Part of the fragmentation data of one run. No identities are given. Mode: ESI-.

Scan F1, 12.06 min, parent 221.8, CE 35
Product m/z;RelativeIntensity
175.9;0.064
177.9;0.270
193.3;0.047
194.6;0.048
203.8;1.000
207.0;0.063
222.1;0.120

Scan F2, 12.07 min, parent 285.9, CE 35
Product m/z;RelativeIntensity
240.0;1.000
241.9;0.125
267.3;0.034

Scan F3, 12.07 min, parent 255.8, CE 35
Product m/z;RelativeIntensity
209.2;0.087
211.0;0.041
218.0;0.189
219.9;1.000
237.3;0.036
238.0;0.069

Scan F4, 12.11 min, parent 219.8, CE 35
Product m/z;RelativeIntensity
145.7;0.053
147.2;0.034
175.1;0.080
184.0;0.098
201.9;1.000
204.7;0.499
219.9;0.129

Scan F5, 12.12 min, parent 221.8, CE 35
Product m/z;RelativeIntensity
160.0;0.061
163.0;0.058
176.1;0.127
177.9;0.362
185.9;0.083
203.8;1.000
206.2;0.096
222.0;0.168

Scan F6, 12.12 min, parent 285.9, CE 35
Product m/z;RelativeIntensity
198.2;0.070
240.0;1.000
242.0;0.157
248.1;0.031
267.3;0.044

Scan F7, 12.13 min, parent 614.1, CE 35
Product m/z;RelativeIntensity
466.1;0.369
518.2;0.105
540.8;0.529
551.7;0.249
552.8;0.759
568.7;0.372
578.2;1.000
583.8;0.533
584.6;0.361
590.1;0.577
595.7;0.326
599.9;0.278

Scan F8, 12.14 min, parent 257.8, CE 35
Product m/z;RelativeIntensity
124.9;0.033
183.1;0.064
210.9;0.760
212.0;0.120
213.1;0.090
219.9;0.732
221.9;1.000
230.2;0.069
239.1;0.151
240.0;0.258
240.9;0.061
243.0;0.048
258.2;0.079

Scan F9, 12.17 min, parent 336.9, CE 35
Product m/z;RelativeIntensity
146.9;0.166
190.9;1.000
207.1;0.033
262.8;0.052
290.7;0.051
292.8;0.840

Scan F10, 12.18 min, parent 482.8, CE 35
Product m/z;RelativeIntensity
190.9;0.040
227.3;0.033
244.2;0.044
309.2;0.048
337.0;1.000
410.9;0.065
414.2;0.192
422.1;0.264
424.8;0.053
435.9;0.155
436.9;0.758
453.2;0.059
460.6;0.088
465.0;0.093
468.5;0.319
473.5;0.219
482.7;0.063

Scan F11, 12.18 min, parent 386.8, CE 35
Product m/z;RelativeIntensity
318.1;0.032
340.9;1.000
368.9;0.233
370.6;0.070

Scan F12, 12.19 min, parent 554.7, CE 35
Product m/z;RelativeIntensity
295.1;0.521
408.7;0.538
419.0;0.427
451.8;0.177
470.9;0.452
472.8;1.000
480.6;0.796
498.8;0.291
508.7;0.259
510.5;0.206
530.4;0.881
536.9;0.709
538.6;0.486
554.5;0.370

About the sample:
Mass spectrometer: LTQ-FT (Thermo Fisher Scientific)
Sample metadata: blank injection
Title: LC-MS analysis of parsley
Repository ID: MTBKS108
